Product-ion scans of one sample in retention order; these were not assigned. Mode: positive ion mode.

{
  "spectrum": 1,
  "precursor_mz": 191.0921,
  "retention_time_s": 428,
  "m_z": [91.0573, 96.0747, 102.0280, 103.0416, 104.0552, 105.0098, 109.0969, 114.0497, 115.0539, 116.0476, 120.0778, 130.0605, 139.9928, 173.0703],
  "i": [22, 20, 48, 75, 19, 13, 22, 36, 59, 20, 25, 100, 19, 26]
}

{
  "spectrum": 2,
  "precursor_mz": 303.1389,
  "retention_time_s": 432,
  "m_z": [91.0503, 92.0543, 117.0572, 120.0346, 137.0861, 265.0925, 269.1288, 274.1524, 283.1096, 284.1135, 285.1118, 287.1874, 301.1195, 303.1393],
  "i": [17, 6, 7, 6, 6, 11, 13, 8, 86, 59, 11, 7, 14, 100]
}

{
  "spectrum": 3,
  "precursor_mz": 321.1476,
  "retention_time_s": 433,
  "m_z": [91.0487, 102.0355, 103.0189, 114.0531, 120.0446, 303.1385, 304.1426, 305.1353],
  "i": [3, 7, 18, 20, 10, 100, 16, 8]
}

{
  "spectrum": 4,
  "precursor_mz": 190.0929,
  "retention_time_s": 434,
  "m_z": [91.0507, 101.0425, 102.0434, 103.0481, 104.0590, 115.0578, 117.0528, 118.0547, 129.0595, 130.0639, 132.0773, 142.0645, 143.0884, 144.0794],
  "i": [15, 11, 71, 95, 31, 47, 67, 37, 12, 100, 12, 22, 12, 44]
}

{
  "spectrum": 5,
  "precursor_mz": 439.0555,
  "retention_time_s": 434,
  "m_z": [91.0466, 105.0692, 261.1245, 262.1292, 295.0960, 301.9928, 302.1461, 303.9850, 304.9964, 309.1017, 325.0542, 343.0810, 345.0106, 437.2209],
  "i": [16, 6, 48, 12, 6, 5, 23, 100, 14, 11, 7, 15, 20, 22]
}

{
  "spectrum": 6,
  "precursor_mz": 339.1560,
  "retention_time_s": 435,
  "m_z": [91.0602, 94.0335, 115.0525, 117.0569, 118.0588, 120.0444, 123.0587, 130.0636, 131.0681, 136.0638, 144.0762, 150.0800, 151.0719, 322.1146],
  "i": [18, 41, 17, 14, 23, 21, 18, 100, 18, 49, 36, 66, 14, 14]
}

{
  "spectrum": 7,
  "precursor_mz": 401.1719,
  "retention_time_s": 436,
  "m_z": [91.0479, 98.0368, 115.0544, 121.0489, 122.0998, 261.1225, 265.1090, 304.1359, 335.1206, 367.1217, 385.2092, 399.1991, 399.3169, 401.1677],
  "i": [49, 29, 44, 31, 39, 54, 32, 30, 40, 43, 34, 44, 46, 100]
}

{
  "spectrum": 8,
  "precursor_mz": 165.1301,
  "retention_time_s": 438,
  "m_z": [91.0483, 93.0564, 102.1166, 103.0618, 104.0367, 105.0646, 106.0637, 107.0806, 109.0587, 119.0848, 121.0832, 123.0666, 124.1026, 149.0966],
  "i": [22, 50, 8, 26, 24, 100, 29, 27, 28, 20, 62, 18, 32, 6]
}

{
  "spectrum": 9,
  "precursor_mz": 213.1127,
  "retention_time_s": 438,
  "m_z": [115.0517, 116.0525, 140.0488, 141.0576, 195.0921],
  "i": [100, 13, 12, 4, 4]
}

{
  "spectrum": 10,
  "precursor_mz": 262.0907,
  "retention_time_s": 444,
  "m_z": [91.0467, 98.0450, 103.0504, 104.0563, 105.0649, 114.0542, 120.0778, 121.0801, 126.0441, 260.0887],
  "i": [5, 9, 67, 7, 4, 17, 100, 8, 4, 4]
}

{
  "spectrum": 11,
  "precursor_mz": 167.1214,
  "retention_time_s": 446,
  "m_z": [91.0476, 94.0615, 106.0790, 107.0610, 108.0756, 109.0790, 110.0894, 119.0463, 121.0717, 122.0790, 134.0841, 137.1100, 138.1069, 149.1070],
  "i": [30, 48, 29, 46, 57, 81, 39, 37, 100, 59, 83, 74, 35, 73]
}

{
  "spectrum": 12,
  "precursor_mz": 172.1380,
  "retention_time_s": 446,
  "m_z": [91.0459, 93.0614, 95.0806, 97.0661, 100.0758, 109.0985, 110.1004, 121.0984, 139.1126],
  "i": [7, 7, 19, 11, 13, 100, 7, 9, 4]
}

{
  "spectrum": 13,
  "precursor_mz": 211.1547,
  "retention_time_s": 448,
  "m_z": [97.0583, 98.0513, 100.0699, 109.0845, 110.0593, 114.0890, 115.0530, 125.0680, 127.0875, 138.1263, 153.0667, 154.0722, 155.1570, 183.1568],
  "i": [11, 47, 14, 10, 9, 100, 22, 8, 11, 38, 11, 27, 12, 10]
}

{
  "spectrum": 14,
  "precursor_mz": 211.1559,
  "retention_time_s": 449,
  "m_z": [91.0445, 97.0473, 98.0506, 100.0725, 105.0662, 108.0789, 110.0572, 114.0887, 115.0518, 125.0660, 138.1270, 153.0652, 154.0714, 183.1493],
  "i": [15, 19, 67, 14, 10, 14, 10, 100, 29, 11, 48, 11, 33, 21]
}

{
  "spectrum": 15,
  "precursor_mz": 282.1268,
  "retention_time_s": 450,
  "m_z": [110.0601, 119.0567, 130.0753, 132.0513, 140.0338, 146.0602, 262.0862, 263.0909, 264.0897, 265.1224, 266.1740, 267.0817, 279.1808, 280.1326],
  "i": [17, 14, 14, 10, 11, 15, 100, 58, 12, 23, 13, 16, 11, 80]
}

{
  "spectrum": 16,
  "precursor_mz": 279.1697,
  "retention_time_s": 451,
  "m_z": [93.0552, 103.0488, 105.0504, 106.0560, 113.0274, 115.0483, 144.0397, 259.0905, 260.0951, 261.0992, 262.0903, 263.0935, 277.1521, 279.1666],
  "i": [6, 6, 7, 5, 7, 6, 5, 5, 7, 9, 100, 16, 6, 71]
}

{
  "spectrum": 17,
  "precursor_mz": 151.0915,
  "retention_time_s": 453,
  "m_z": [91.0487, 105.0307, 106.0640, 107.0553, 116.0466, 117.0493, 119.0304, 123.0942, 132.0427, 134.0582, 135.0610],
  "i": [61, 5, 100, 15, 66, 12, 3, 4, 5, 89, 19]
}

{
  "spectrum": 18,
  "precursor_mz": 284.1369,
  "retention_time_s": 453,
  "m_z": [91.0453, 103.0465, 106.0618, 116.0513, 120.0378, 130.0596, 132.0383, 134.0604, 265.0977, 267.1155, 268.0966, 269.1198, 282.1423, 284.1331],
  "i": [16, 11, 41, 28, 13, 15, 11, 48, 13, 51, 16, 19, 32, 100]
}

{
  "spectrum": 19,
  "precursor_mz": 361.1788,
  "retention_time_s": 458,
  "m_z": [105.0280, 107.0417, 120.0759, 129.0472, 261.1244, 279.0910, 281.1478, 296.1179, 299.1249, 303.1140, 325.0988, 343.1058, 344.1201, 359.1067],
  "i": [25, 16, 16, 21, 23, 15, 15, 13, 17, 14, 52, 100, 16, 24]
}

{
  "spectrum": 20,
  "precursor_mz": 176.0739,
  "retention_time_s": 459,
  "m_z": [91.0439, 104.0434, 105.0251, 106.0691, 109.0503, 115.0562, 116.0570, 117.0503, 118.0575, 120.0451, 130.0618, 132.0418, 140.0542, 142.0610],
  "i": [30, 43, 11, 18, 21, 45, 12, 100, 18, 21, 22, 62, 32, 18]
}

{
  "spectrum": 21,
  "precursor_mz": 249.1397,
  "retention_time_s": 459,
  "m_z": [91.0481, 92.0621, 93.0608, 96.0816, 97.0619, 103.0456, 105.0728, 112.0801, 114.0890, 118.0570, 122.0695, 136.0775, 137.0693, 148.0839],
  "i": [87, 7, 4, 4, 27, 4, 4, 8, 100, 10, 4, 17, 6, 4]
}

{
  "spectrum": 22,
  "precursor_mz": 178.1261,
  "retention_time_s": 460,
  "m_z": [89.0351, 91.0457, 103.0458, 104.0457, 105.0633, 106.0611, 107.0443, 109.0475, 110.0488, 115.0526, 116.0480, 117.0614, 122.0594, 142.0492],
  "i": [15, 92, 43, 61, 20, 20, 34, 54, 15, 81, 19, 100, 25, 16]
}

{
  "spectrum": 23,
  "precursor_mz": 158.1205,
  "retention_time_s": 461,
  "m_z": [91.0426, 93.0628, 95.0798, 98.0839, 99.0700, 103.0523, 106.0508, 113.0931, 115.0437, 115.1059, 123.1022],
  "i": [38, 22, 100, 20, 80, 21, 18, 29, 21, 26, 24]
}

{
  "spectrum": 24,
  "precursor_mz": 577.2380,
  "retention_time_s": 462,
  "m_z": [118.0566, 271.0876, 279.1319, 284.1400, 289.1139, 295.0877, 300.1391, 303.0985, 316.1276, 332.0806, 361.1697, 362.1640, 383.1615, 577.2334],
  "i": [5, 4, 5, 5, 4, 6, 10, 5, 5, 6, 5, 6, 4, 100]
}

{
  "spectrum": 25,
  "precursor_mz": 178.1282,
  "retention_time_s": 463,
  "m_z": [91.0457, 103.0529, 104.0440, 105.0618, 108.0416, 109.0578, 115.0484, 116.0490, 117.0621, 118.0665, 120.0611, 122.0647, 135.0647, 136.0641],
  "i": [99, 27, 61, 21, 20, 69, 100, 28, 72, 17, 11, 30, 10, 14]
}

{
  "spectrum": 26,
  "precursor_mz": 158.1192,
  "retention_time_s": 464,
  "m_z": [95.0806, 96.0856, 98.0923, 99.0776, 100.0667, 113.0953, 114.0835, 123.0750],
  "i": [55, 34, 13, 100, 26, 9, 4, 36]
}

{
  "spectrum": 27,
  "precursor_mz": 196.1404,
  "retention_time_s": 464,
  "m_z": [91.0378, 103.0465, 104.0494, 107.0705, 108.0422, 109.0498, 110.0537, 117.0557, 121.0626, 122.0597, 123.0628, 126.0585, 136.0728, 178.1215],
  "i": [48, 11, 44, 8, 16, 100, 13, 16, 11, 64, 9, 9, 16, 26]
}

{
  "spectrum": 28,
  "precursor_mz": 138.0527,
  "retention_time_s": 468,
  "m_z": [91.0489, 92.0542, 93.0490, 93.9367, 97.0352, 105.0071, 113.0354],
  "i": [100, 38, 16, 6, 6, 6, 13]
}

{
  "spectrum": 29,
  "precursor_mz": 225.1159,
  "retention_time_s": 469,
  "m_z": [114.0884, 115.0521, 116.0483, 117.0544, 128.0579, 129.0645, 130.0635, 152.0632, 154.0661, 155.0688, 168.0792, 181.0816, 182.0852, 225.1147],
  "i": [38, 25, 22, 100, 42, 18, 49, 24, 65, 31, 14, 26, 20, 19]
}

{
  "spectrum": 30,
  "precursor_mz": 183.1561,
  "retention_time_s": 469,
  "m_z": [89.0307, 92.0433, 96.0740, 108.0873, 113.0320, 115.0492, 117.0522, 121.0807, 122.0533, 123.0662, 126.0863, 128.0592, 129.0629, 155.0688],
  "i": [34, 29, 24, 34, 36, 100, 41, 26, 26, 25, 28, 36, 26, 25]
}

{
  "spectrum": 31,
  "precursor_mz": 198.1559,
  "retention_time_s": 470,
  "m_z": [91.0501, 95.0791, 97.0610, 100.0248, 104.0405, 106.0652, 107.0819, 108.0607, 109.0559, 112.0268, 114.0778, 119.0821, 122.1118, 151.1283],
  "i": [58, 27, 100, 27, 37, 40, 55, 31, 51, 29, 38, 31, 33, 29]
}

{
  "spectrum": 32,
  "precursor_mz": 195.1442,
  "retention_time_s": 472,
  "m_z": [91.0496, 92.0472, 93.0611, 95.0797, 96.0784, 103.0449, 104.0423, 105.0692, 106.0645, 107.0825, 115.0428, 119.0801, 135.1129, 136.1173],
  "i": [100, 13, 49, 62, 18, 13, 11, 41, 17, 79, 14, 13, 47, 14]
}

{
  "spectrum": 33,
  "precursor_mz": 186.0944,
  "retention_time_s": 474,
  "m_z": [89.0282, 103.0465, 104.0421, 108.0854, 113.0303, 114.0488, 115.0510, 116.0679, 128.0588, 141.0650, 147.8491, 154.0453, 156.1274, 170.0430],
  "i": [11, 30, 22, 15, 12, 22, 100, 30, 38, 10, 9, 19, 19, 14]
}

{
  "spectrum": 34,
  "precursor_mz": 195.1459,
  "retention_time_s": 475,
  "m_z": [91.0491, 93.0660, 94.0679, 95.0773, 96.0739, 98.0581, 103.0453, 104.0518, 105.0729, 106.0627, 107.0848, 109.0531, 115.0505, 135.1154],
  "i": [100, 78, 18, 61, 37, 14, 18, 21, 42, 12, 71, 15, 11, 41]
}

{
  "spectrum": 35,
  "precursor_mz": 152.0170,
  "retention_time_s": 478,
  "m_z": [91.0491, 95.9861, 97.0074, 105.0862, 106.0668, 106.1408, 111.0476, 134.1007, 136.1035, 138.0797, 152.0175],
  "i": [100, 9, 22, 10, 39, 5, 13, 15, 11, 8, 6]
}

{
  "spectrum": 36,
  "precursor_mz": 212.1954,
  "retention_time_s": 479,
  "m_z": [91.0478, 93.0629, 95.0785, 96.0777, 97.0592, 98.0548, 107.0820, 109.0930, 113.0610, 114.0899, 119.0828, 124.0747, 135.1149, 138.1243],
  "i": [25, 25, 42, 21, 38, 80, 48, 18, 23, 100, 15, 19, 47, 29]
}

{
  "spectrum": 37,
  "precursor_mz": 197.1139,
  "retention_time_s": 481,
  "m_z": [91.0469, 93.0650, 96.0804, 105.0762, 107.0832, 109.0545, 114.0392, 115.0484, 121.0750, 123.1148, 127.0547, 154.0583, 155.0683, 182.0924],
  "i": [58, 36, 29, 19, 37, 27, 18, 100, 22, 19, 27, 24, 47, 21]
}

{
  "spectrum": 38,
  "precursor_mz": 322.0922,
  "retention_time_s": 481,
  "m_z": [105.0666, 111.0428, 114.0920, 130.0615, 258.0826, 268.0572, 274.0789, 277.1308, 286.0637, 287.0846, 292.0771, 304.0897, 305.1277, 320.1738],
  "i": [12, 10, 28, 14, 10, 52, 14, 18, 100, 33, 14, 32, 14, 27]
}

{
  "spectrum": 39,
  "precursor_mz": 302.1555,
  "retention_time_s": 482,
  "m_z": [106.0634, 109.1014, 130.0635, 132.0435, 147.0651, 256.1292, 265.1025, 268.0808, 282.1219, 283.1141, 284.1356, 285.1298, 286.1365, 300.1404],
  "i": [6, 6, 23, 14, 5, 10, 6, 6, 19, 22, 100, 21, 8, 21]
}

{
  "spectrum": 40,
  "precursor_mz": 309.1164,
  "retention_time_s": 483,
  "m_z": [91.0472, 103.0522, 106.9886, 107.0642, 130.0638, 263.0974, 265.0583, 275.1912, 281.0918, 289.1456, 291.0917, 292.1201, 293.0916, 307.2322],
  "i": [33, 28, 35, 20, 100, 36, 20, 61, 23, 19, 84, 31, 87, 40]
}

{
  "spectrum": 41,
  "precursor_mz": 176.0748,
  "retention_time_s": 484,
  "m_z": [92.0425, 102.0210, 103.0479, 104.0456, 105.0622, 112.0232, 115.0467, 117.0490, 119.0436, 120.0427, 121.0556, 130.0599, 131.0681, 148.0790],
  "i": [11, 4, 12, 9, 5, 4, 4, 4, 5, 100, 6, 25, 4, 4]
}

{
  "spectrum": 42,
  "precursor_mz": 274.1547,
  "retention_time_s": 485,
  "m_z": [91.0510, 92.0516, 103.0456, 105.0648, 107.0619, 110.0557, 113.0581, 116.0545, 136.0717, 161.0657, 257.1288, 258.1255, 259.1489, 274.1573],
  "i": [48, 52, 15, 59, 16, 20, 13, 14, 23, 13, 100, 40, 12, 70]
}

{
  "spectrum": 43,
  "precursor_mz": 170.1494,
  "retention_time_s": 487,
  "m_z": [78.9781, 93.0601, 96.9925, 105.0415, 110.0271, 110.9206, 111.0807, 111.9661, 112.0741, 115.0485, 117.0450, 123.0836, 140.0472],
  "i": [4, 16, 16, 25, 8, 6, 100, 7, 40, 19, 20, 22, 19]
}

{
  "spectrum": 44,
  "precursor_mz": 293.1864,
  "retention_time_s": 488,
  "m_z": [91.0497, 95.0723, 100.9944, 105.0604, 110.0574, 120.0394, 121.0197, 133.0540, 158.0582, 258.1400, 273.1446, 275.1997, 291.1375, 293.1833],
  "i": [5, 5, 3, 12, 5, 3, 3, 3, 3, 4, 3, 7, 7, 100]
}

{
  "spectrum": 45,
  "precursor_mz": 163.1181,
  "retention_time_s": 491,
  "m_z": [91.0439, 93.0052, 103.0625, 105.0749, 106.0803, 107.0453, 119.0836, 120.0418, 121.0469, 122.0592],
  "i": [15, 4, 22, 100, 57, 31, 36, 58, 31, 25]
}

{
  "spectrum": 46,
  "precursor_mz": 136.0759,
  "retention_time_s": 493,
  "m_z": [52.1129, 77.7012, 91.0506, 92.7479, 104.0408, 121.3705],
  "i": [11, 4, 100, 3, 22, 5]
}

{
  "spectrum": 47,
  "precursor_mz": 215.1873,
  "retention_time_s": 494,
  "m_z": [91.0500, 93.0649, 95.0797, 97.0595, 100.0702, 107.0836, 109.0990, 111.1093, 114.0891, 128.1306, 135.1157, 136.1157, 153.1277, 170.1557],
  "i": [16, 32, 58, 76, 94, 65, 46, 86, 68, 15, 100, 17, 75, 42]
}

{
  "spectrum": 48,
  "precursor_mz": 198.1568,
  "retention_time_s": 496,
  "m_z": [91.0334, 93.0620, 96.0766, 97.0636, 98.0868, 99.9492, 100.0746, 103.0343, 104.0380, 107.0960, 109.1104, 111.1408, 112.1158, 130.0649],
  "i": [32, 57, 37, 84, 31, 35, 100, 31, 66, 52, 87, 29, 33, 39]
}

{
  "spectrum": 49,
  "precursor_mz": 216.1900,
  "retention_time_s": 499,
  "m_z": [91.0485, 93.0661, 95.0799, 97.0602, 100.0707, 102.0900, 107.0858, 109.0985, 111.1089, 114.0898, 116.1058, 135.1165, 153.1281, 170.1567],
  "i": [12, 21, 52, 69, 98, 8, 52, 35, 68, 58, 13, 100, 54, 36]
}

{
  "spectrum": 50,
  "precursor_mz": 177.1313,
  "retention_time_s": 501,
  "m_z": [91.0523, 99.1106, 100.0684, 104.0418, 105.0473, 105.9242, 114.9164, 117.0584, 118.0594, 148.1048, 156.0660, 160.1489],
  "i": [66, 46, 50, 25, 6, 12, 7, 100, 68, 6, 37, 8]
}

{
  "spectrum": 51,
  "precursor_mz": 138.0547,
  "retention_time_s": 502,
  "m_z": [91.0448, 92.0431, 93.0471, 107.9652, 120.0458, 120.8986, 121.0288],
  "i": [17, 100, 20, 5, 75, 4, 10]
}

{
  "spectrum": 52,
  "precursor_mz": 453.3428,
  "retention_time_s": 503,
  "m_z": [98.0574, 100.1065, 105.0670, 107.0802, 111.0439, 115.0381, 120.0779, 133.0946, 154.0768, 245.1254, 336.2269, 435.3308, 436.3314, 453.3434],
  "i": [1, 11, 2, 1, 2, 2, 5, 1, 1, 1, 1, 22, 5, 100]
}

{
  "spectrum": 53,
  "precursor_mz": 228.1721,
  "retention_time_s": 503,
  "m_z": [91.0471, 95.0787, 97.0621, 100.0693, 105.0658, 107.0807, 113.0579, 114.0883, 115.0393, 116.1048, 123.1110, 125.0588, 133.0991, 151.1113],
  "i": [17, 11, 8, 5, 17, 13, 5, 19, 17, 100, 6, 9, 16, 27]
}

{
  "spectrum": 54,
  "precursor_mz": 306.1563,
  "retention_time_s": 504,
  "m_z": [94.0349, 105.0614, 109.0489, 119.0316, 120.0387, 136.0596, 137.0458, 148.0620, 204.1256, 288.1888, 289.1091, 290.0865, 304.0994, 306.1596],
  "i": [4, 7, 4, 19, 5, 91, 7, 26, 4, 5, 4, 3, 20, 100]
}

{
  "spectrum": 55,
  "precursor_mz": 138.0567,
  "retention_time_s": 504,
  "m_z": [91.0526, 92.0442, 93.0468, 110.0521, 119.9289, 120.0393, 120.1200, 121.0391],
  "i": [7, 37, 15, 4, 5, 100, 6, 19]
}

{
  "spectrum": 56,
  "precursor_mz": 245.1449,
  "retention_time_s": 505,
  "m_z": [91.0495, 97.0558, 98.0508, 103.0501, 104.0538, 105.0664, 112.0278, 115.0418, 120.0783, 121.0831, 125.0670, 137.0718, 153.0715, 154.0727],
  "i": [8, 4, 20, 65, 6, 9, 5, 5, 100, 10, 7, 3, 3, 14]
}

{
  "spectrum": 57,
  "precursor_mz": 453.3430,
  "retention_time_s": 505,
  "m_z": [100.1067, 105.0665, 111.0423, 112.0753, 115.0407, 120.0801, 133.0981, 151.1133, 154.0752, 326.2741, 336.2267, 435.3321, 436.3363, 453.3429],
  "i": [13, 2, 2, 1, 1, 3, 1, 1, 1, 1, 2, 24, 5, 100]
}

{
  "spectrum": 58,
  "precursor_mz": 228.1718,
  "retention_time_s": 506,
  "m_z": [91.0481, 93.0642, 95.0770, 97.0604, 105.0667, 107.0819, 109.0870, 114.0877, 115.0385, 116.1039, 123.1059, 125.0567, 133.0981, 151.1113],
  "i": [24, 7, 15, 9, 22, 11, 6, 28, 24, 100, 7, 7, 16, 31]
}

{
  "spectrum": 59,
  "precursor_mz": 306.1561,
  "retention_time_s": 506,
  "m_z": [94.0329, 105.0687, 107.0601, 108.0629, 119.0294, 120.0522, 136.0620, 137.0504, 148.0572, 287.1327, 288.1088, 289.1289, 304.0985, 306.1560],
  "i": [11, 11, 10, 11, 21, 11, 72, 22, 20, 10, 8, 10, 31, 100]
}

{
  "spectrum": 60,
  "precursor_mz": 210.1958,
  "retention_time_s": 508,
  "m_z": [91.0485, 93.0660, 95.0790, 96.0742, 98.0550, 105.0637, 107.0822, 109.0965, 114.0901, 115.0474, 117.0558, 133.0998, 135.1092, 146.0603],
  "i": [28, 32, 100, 21, 14, 35, 25, 39, 28, 13, 15, 15, 16, 28]
}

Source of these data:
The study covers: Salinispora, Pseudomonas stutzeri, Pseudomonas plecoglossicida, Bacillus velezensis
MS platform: micrOTOF-Q II
Preparation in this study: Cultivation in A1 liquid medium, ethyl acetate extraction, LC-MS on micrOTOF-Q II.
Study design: Marine bacterial isolates were grown in A1 liquid medium and extracted with ethyl acetate for molecular networking. The runs cover different isolates plus a medium control.
Extract: ethyl acetate
Material: culture extract
Medium: A1 liquid medium
Study: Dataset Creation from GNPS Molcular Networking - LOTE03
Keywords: Marine, Bacteria
